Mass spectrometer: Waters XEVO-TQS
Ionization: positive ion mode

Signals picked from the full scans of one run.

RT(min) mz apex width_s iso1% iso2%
9.32 686.115 1.2e7 16 - -
9.32 685.539 1.2e7 22 - -
9.32 685.795 1.2e7 25 - -
9.32 685.731 1.1e7 19 - -
9.32 685.987 1.1e7 16 - -
9.32 685.667 1.1e7 22 - -
9.32 686.179 1.1e7 13 - -
9.32 683.426 1.1e7 44 - -
9.32 686.243 8.6e6 13 - -
9.37 684.195 1.9e7 32 - -
9.37 606.424 8.0e6 161 - -
9.43 758.059 2.7e7 16 - -
9.43 757.931 2.6e7 22 - -
9.43 757.867 2.5e7 22 - -
9.43 757.611 2.3e7 19 - -
9.43 757.995 2.2e7 22 - -
9.43 757.675 2.2e7 22 - -
9.43 758.315 2.0e7 16 - -
9.43 758.187 2.0e7 19 - -
9.43 759.083 2.0e7 16 - -
9.43 758.251 1.9e7 22 - -
9.43 758.699 1.9e7 19 - -
9.43 758.635 1.9e7 16 - -
9.43 759.019 1.9e7 19 - -
9.43 758.507 1.9e7 22 - -
9.43 758.763 1.8e7 19 - -
9.43 758.571 1.8e7 25 - -
9.43 758.379 1.8e7 25 - -
9.43 759.147 1.7e7 19 - -
9.43 759.531 1.7e7 19 - -
9.43 757.483 1.7e7 16 - -
9.43 759.339 1.6e7 16 - -
9.43 759.851 1.5e7 22 - -
9.43 760.043 1.5e7 19 - -
9.43 759.403 1.5e7 16 - -
9.43 760.107 1.5e7 22 - -
9.43 759.275 1.5e7 22 - -
9.43 759.659 1.3e7 19 - -
9.43 759.979 1.3e7 19 - -
9.43 759.595 1.3e7 16 - -
9.43 757.419 1.2e7 22 - -
9.43 760.299 1.1e7 16 - -
9.43 760.427 1.1e7 13 - -
9.43 760.555 8.6e6 13 - -
9.48 757.803 2.4e7 19 - -
9.48 758.123 2.4e7 19 - -
9.48 757.739 2.3e7 19 - -
9.48 757.547 2.3e7 19 - -
9.48 758.955 2.2e7 19 - -
9.48 758.827 2.1e7 22 - -
9.48 758.891 2.0e7 19 - -
9.48 758.443 1.8e7 25 - -
9.48 759.915 1.6e7 22 - -
9.48 759.723 1.6e7 19 - -
9.48 759.211 1.5e7 19 - -
9.48 759.787 1.5e7 19 - -
9.48 759.467 1.5e7 19 - -
9.48 760.171 1.2e7 22 - -
9.48 760.235 1.1e7 13 - -
9.48 760.363 1.0e7 16 - -
9.48 798.639 9.2e6 345 - -
9.48 798.831 9.2e6 25 - -
9.48 757.355 8.4e6 13 - -
9.48 516.682 8.4e6 44 - -
9.48 798.575 8.3e6 342 - -
9.48 798.959 7.4e6 25 - -
9.48 798.703 6.9e6 22 - -
9.53 542.158 9.8e6 22 - -
9.58 831.858 1.4e7 19 - -
9.58 831.794 1.4e7 13 - -
9.58 832.050 1.1e7 13 - -
9.58 831.922 1.1e7 16 - -
9.58 831.986 1.1e7 16 - -
9.58 542.286 1.0e7 25 - -
9.58 542.350 9.8e6 16 - -
9.58 542.414 9.8e6 25 - -
9.58 542.606 8.4e6 13 - -
9.58 542.222 8.0e6 25 - -
9.58 542.030 7.8e6 25 - -
9.58 542.094 7.5e6 16 - -
9.58 833.842 6.7e6 13 - -
9.64 542.478 8.7e6 22 - -
9.64 832.242 7.7e6 13 - -
9.69 570.387 2.0e7 38 - -
9.69 570.323 1.9e7 35 - -
9.69 570.515 1.9e7 38 - -
9.69 570.195 1.9e7 38 - -
9.69 570.259 1.9e7 35 - -
9.69 570.451 1.8e7 35 - -
9.69 570.131 1.8e7 32 - -
9.69 570.579 1.8e7 32 - -
9.69 570.067 1.7e7 44 - -
9.69 570.643 1.7e7 35 - -
9.69 570.707 1.5e7 76 - -
9.69 570.771 1.3e7 35 - -
9.69 569.939 1.2e7 28 - -
9.69 570.835 9.8e6 32 - -
9.69 571.155 9.2e6 19 - -
9.69 570.963 9.0e6 19 - -
9.74 570.003 1.7e7 35 - -
9.74 571.539 9.5e6 16 - -
9.74 487.941 7.2e6 25 - -
9.74 571.091 7.1e6 13 - -
9.85 571.411 8.4e6 22 - -
9.85 628.315 7.2e6 22 - -
9.90 540.558 9.6e6 28 - -
9.95 326.561 8.2e6 16 - -
10.01 609.881 1.2e7 130 - -
10.01 496.326 6.8e6 25 - -
10.11 610.009 1.2e7 104 - -
10.11 752.362 9.9e6 44 - -
10.11 798.511 9.5e6 563 - -
10.11 584.597 9.4e6 41 - -
10.11 753.706 8.2e6 38 - -
10.11 540.046 8.0e6 44 - -
10.16 609.945 1.1e7 149 - -
10.16 528.396 7.6e6 47 - -
10.22 820.593 1.1e7 28 - -
10.22 794.222 1.1e7 28 - -
10.22 808.496 1.1e7 32 - -
10.22 820.529 1.1e7 32 - -
10.22 794.159 1.0e7 28 - -
10.22 820.145 1.0e7 19 - -
10.22 820.657 9.0e6 32 - -
10.22 609.753 8.9e6 76 - -
10.22 388.528 8.0e6 32 - -
10.22 539.918 7.7e6 47 - -
10.27 820.465 1.1e7 28 - -
10.27 808.176 1.1e7 28 - -
10.27 820.273 1.0e7 25 - -
10.27 794.351 9.9e6 32 - -
10.27 610.201 9.6e6 98 - -
10.27 794.670 9.4e6 16 - -
10.27 820.081 9.1e6 25 - -
10.27 387.888 9.1e6 38 - -
10.27 518.410 8.6e6 57 - -
10.27 460.031 8.0e6 19 - -
10.32 794.543 1.1e7 25 - -
10.32 820.401 1.1e7 22 - -
10.32 518.474 1.1e7 244 - -
10.32 794.607 1.0e7 28 - -
10.32 794.414 1.0e7 28 - -
10.32 820.209 9.2e6 32 - -
10.32 808.112 9.2e6 25 - -
10.32 753.770 8.5e6 32 - -
10.32 496.390 8.5e6 16 - -
10.32 628.251 7.7e6 28 - -
10.37 446.461 1.2e7 316 - -
10.37 820.337 1.1e7 25 - -
10.37 710.886 1.1e7 98 - -
10.37 808.560 1.1e7 25 - -
10.37 794.094 1.0e7 28 - -
10.37 808.688 9.8e6 25 - -
10.37 808.752 9.4e6 19 - -
10.43 808.240 1.2e7 25 - -
10.43 808.304 1.0e7 28 - -
10.43 797.935 1.0e7 532 - -
10.43 609.689 9.9e6 114 - -
10.43 808.432 9.8e6 32 - -
10.43 808.048 9.8e6 22 - -
10.43 794.286 9.7e6 35 - -
10.43 609.817 9.5e6 114 - -
10.43 794.478 9.5e6 32 - -
10.43 709.477 9.0e6 104 - -
10.43 474.050 8.9e6 35 - -
10.43 711.270 8.8e6 108 - -
10.43 711.334 8.4e6 73 - -
10.43 822.065 8.4e6 41 - -
10.43 796.335 8.3e6 13 - -
10.43 797.679 8.0e6 28 - -
10.48 822.513 1.1e7 35 - -
10.48 808.368 1.1e7 32 - -
10.48 822.129 1.1e7 47 - -
10.48 822.449 1.0e7 41 - -
10.48 797.871 9.9e6 152 - -
10.48 808.624 9.8e6 22 - -
10.48 621.658 9.6e6 250 - -
10.48 610.137 8.9e6 92 - -
10.48 430.329 8.0e6 82 - -
10.53 822.385 1.1e7 38 - -
10.53 822.577 1.0e7 38 - -
10.53 822.641 9.7e6 35 - -
10.53 622.682 9.4e6 92 - -
10.53 562.513 9.2e6 73 - -
10.53 562.001 8.7e6 47 - -
10.53 822.001 7.9e6 44 - -
10.59 822.193 1.2e7 35 - -
10.59 609.625 8.9e6 98 - -
10.59 610.073 8.7e6 130 - -
10.59 460.223 8.6e6 22 - -
10.64 822.257 1.2e7 44 - -
10.64 754.474 9.6e6 614 - -
10.64 797.743 8.4e6 82 - -
10.69 496.390 1.1e7 95 - -
10.69 822.321 9.9e6 41 - -
10.69 797.807 9.4e6 82 - -
10.74 540.110 9.5e6 98 - -
10.74 666.656 8.4e6 25 - -
10.74 534.669 7.5e6 47 - -
10.80 534.605 1.0e7 585 - -
